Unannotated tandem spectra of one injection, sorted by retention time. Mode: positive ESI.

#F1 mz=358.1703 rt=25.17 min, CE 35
        #       m/e  Relative
        1  294.8578       100
        2  340.8161        36
        3  258.7873        31
        4  208.9206        11
        5  114.9954         5
        6  340.1395         5

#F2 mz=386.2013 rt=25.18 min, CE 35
        #       m/e  Relative
        1  223.9383       100
        2  296.0903        76
        3  350.2126        67
        4  368.1426        65
        5  188.0390        53
        6  377.0704        50
        7  342.2350        41
        8  366.1570        34
        9  253.9990        30
       10  206.0184        29

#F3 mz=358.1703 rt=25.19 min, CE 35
        #       m/e  Relative
        1  341.0495       100
        2  294.9632        97
        3  296.0148        75
        4  340.3262        48
        5  341.8888        42
        6  151.0711        19
        7  196.0993        19
        8  208.8302        13
        9  350.2682        12
       10  178.1154        10

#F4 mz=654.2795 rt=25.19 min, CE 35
        #       m/e  Relative
        1  593.4183       100
        2  507.1652        79
        3  610.1170        48
        4  636.5510        48
        5  607.5460        46
        6  432.0875        46
        7  398.2363        45
        8  599.8320        33
        9  566.1971        32
       10  619.0527        32

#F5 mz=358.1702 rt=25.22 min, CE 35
        #       m/e  Relative
        1  294.8005       100
        2  340.7720        42
        3  258.7849        27
        4  208.7878        11
        5  258.0547         6
        6  339.7418         6
        7  114.9963         5

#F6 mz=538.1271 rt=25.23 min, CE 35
        #       m/e  Relative
        1  334.0401       100
        2  409.1606        73
        3  306.1254        11
        4  520.2455        10
        5  231.0431         6
        6  317.0687         6

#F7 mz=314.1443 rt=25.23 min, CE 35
        #       m/e  Relative
        1  296.7137       100
        2  134.9265        19
        3  278.9436         6
        4  295.3704         3

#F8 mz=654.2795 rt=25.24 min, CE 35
        #       m/e  Relative
        1  608.1996       100
        2  489.7310        77
        3  579.8235        44
        4  550.2393        42
        5  448.2851        39
        6  591.1440        35
        7  589.9775        31
        8  527.1732        30
        9  576.5078        27
       10  636.1801        26

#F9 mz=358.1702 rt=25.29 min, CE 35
        #       m/e  Relative
        1  294.9966       100
        2  340.6772        57
        3  258.8247        30
        4  294.3194        23
        5  209.0144        10
        6  258.0671         9
        7  151.0120         8
        8  114.9452         7
        9  339.9833         6
       10  196.0992         5

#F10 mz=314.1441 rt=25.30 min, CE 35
        #       m/e  Relative
        1  296.8836       100
        2  296.0989        26
        3  134.9687        20
        4  152.0669         3

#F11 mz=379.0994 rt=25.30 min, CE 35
        #       m/e  Relative
        1  361.2340       100
        2  360.1696        72
        3  289.0305        43
        4  247.1210        42
        5  216.0715        37
        6  332.8042        27
        7  335.2934        22
        8  217.0826        20
        9  334.1047        19
       10  372.9928        19

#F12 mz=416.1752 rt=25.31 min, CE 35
        #       m/e  Relative
        1  338.9156       100
        2  320.9592        49
        3  398.7938        10
        4  320.1282         7
        5  152.0008         6
        6  162.8686         5
        7  166.0994         4
        8  302.8823         3

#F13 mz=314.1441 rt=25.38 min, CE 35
        #       m/e  Relative
        1  296.7989       100
        2  134.9749        24
        3  295.9041         9

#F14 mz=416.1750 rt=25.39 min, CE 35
        #       m/e  Relative
        1  338.8704       100
        2  320.8755        45
        3  320.1955         7
        4  166.1047         6
        5  162.9067         4
        6  302.9069         3

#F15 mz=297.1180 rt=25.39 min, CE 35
        #       m/e  Relative
        1  279.1895       100
        2  134.9283        79
        3  278.2824        36
        4  287.3220        30
        5  269.1075        23
        6  255.9893        22
        7  251.1991        21
        8  237.1039        18
        9  121.1010        17
       10  253.1335        16

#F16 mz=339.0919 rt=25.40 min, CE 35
        #       m/e  Relative
        1  321.2681       100
        2  219.1571        35
        3  304.1508        34
        4  303.1348        31
        5  163.0145        31
        6  145.0037        12
        7  177.1000        11
        8  272.1465        10
        9  284.9131         9
       10  158.9579         7

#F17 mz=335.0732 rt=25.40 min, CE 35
        #       m/e  Relative
        1  317.1702       100
        2  172.0368        88
        3  289.0002        79
        4  173.0356        47
        5  307.1595        31
        6  316.0963        27
        7  277.1757        23
        8  233.0819        16
        9  325.6715        15
       10  259.0526        12

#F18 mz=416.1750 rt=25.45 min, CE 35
        #       m/e  Relative
        1  338.8560       100
        2  320.9558        38
        3  320.3461        12
        4  398.6767         8
        5  166.1003         5
        6  397.4460         4
        7  162.9126         4

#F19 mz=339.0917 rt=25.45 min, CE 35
        #       m/e  Relative
        1  321.1668       100
        2  320.3667        58
        3  162.8979        20
        4  304.2071        15
        5  303.1006        12
        6  219.1234        11
        7  176.9887        10
        8  302.2338         7
        9  145.0556         5
       10  159.0755         5

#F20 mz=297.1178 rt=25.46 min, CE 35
        #       m/e  Relative
        1  279.1379       100
        2  135.0529        27
        3  260.9868        19
        4  121.0068        16
        5  251.1000        15
        6  278.3317        14
        7  280.1401        12
        8  237.1106        12
        9  254.9700        11
       10   89.0447        10

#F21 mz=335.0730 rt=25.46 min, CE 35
        #       m/e  Relative
        1  317.1128       100
        2  289.0569        55
        3  172.0600        55
        4  173.0697        28
        5  316.1009        20
        6  277.1194        12
        7  232.9815        10
        8  274.9625        10
        9  306.7402         8
       10  232.1190         8

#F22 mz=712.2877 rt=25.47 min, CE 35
        #       m/e  Relative
        1  424.3098       100
        2  693.8808        96
        3  482.4409        82
        4  583.0068        66
        5  300.3047        62
        6  468.1806        62
        7  651.9547        56
        8  634.0647        56
        9  580.4261        43
       10  417.0832        41

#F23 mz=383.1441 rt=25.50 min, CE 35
        #       m/e  Relative
        1  365.1783       100
        2  263.1133        62
        3  347.1573        15
        4  245.0365        11
        5  221.1752        10
        6  203.0609         9
        7  348.2509         6
        8  227.0707         5
        9  217.1376         5
       10  329.1694         4

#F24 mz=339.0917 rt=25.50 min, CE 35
        #       m/e  Relative
        1  321.0801       100
        2  320.2523        35
        3  162.8014        17
        4  219.0771        10
        5  304.1791         9
        6  303.1632         8
        7  302.2808         6
        8  294.1414         5
        9  145.0442         5
       10  293.0566         4

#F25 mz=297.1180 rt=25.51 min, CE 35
        #       m/e  Relative
        1  279.1930       100
        2  134.9330        75
        3  286.8149        34
        4   89.0189        28
        5  251.1286        27
        6  280.2223        22
        7  252.1778        22
        8  277.9849        18
        9  261.2156        17
       10  263.0695        16

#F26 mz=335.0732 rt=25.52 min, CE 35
        #       m/e  Relative
        1  317.1230       100
        2  173.0193        49
        3  289.1110        44
        4  172.0077        40
        5  233.1375        14
        6  277.0438        13
        7  298.9953        12
        8  275.1266        11
        9  236.2440        10
       10  307.0708         8

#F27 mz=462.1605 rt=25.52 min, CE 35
        #       m/e  Relative
        1  444.1104       100
        2  166.0823        27
        3  453.4250         5
        4  331.9636         3

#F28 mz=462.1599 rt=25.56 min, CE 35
        #       m/e  Relative
        1  444.1180       100
        2  166.0797        25

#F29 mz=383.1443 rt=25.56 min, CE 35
        #       m/e  Relative
        1  365.1797       100
        2  263.0780        65
        3  347.1797        15
        4  221.0879        11
        5  203.0704         9
        6  245.1652         8
        7  348.1997         6
        8  217.1553         6
        9  227.1233         5
       10  329.1658         4

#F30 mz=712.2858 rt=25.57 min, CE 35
        #       m/e  Relative
        1  217.2046       100
        2  608.3847        82
        3  543.2282        78
        4  653.0150        71
        5  461.5275        67
        6  429.4609        60
        7  308.2514        57
        8  570.2041        49
        9  424.3538        48
       10  477.1451        46

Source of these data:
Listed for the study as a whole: Petroselinum crispum, blank sample
Instrument: LTQ-FT (Thermo Fisher Scientific)
Sample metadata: tissue: shoot; cultivar: Paramount; organism: Petroselinum crispum
Dataset: LC-MS analysis of parsley
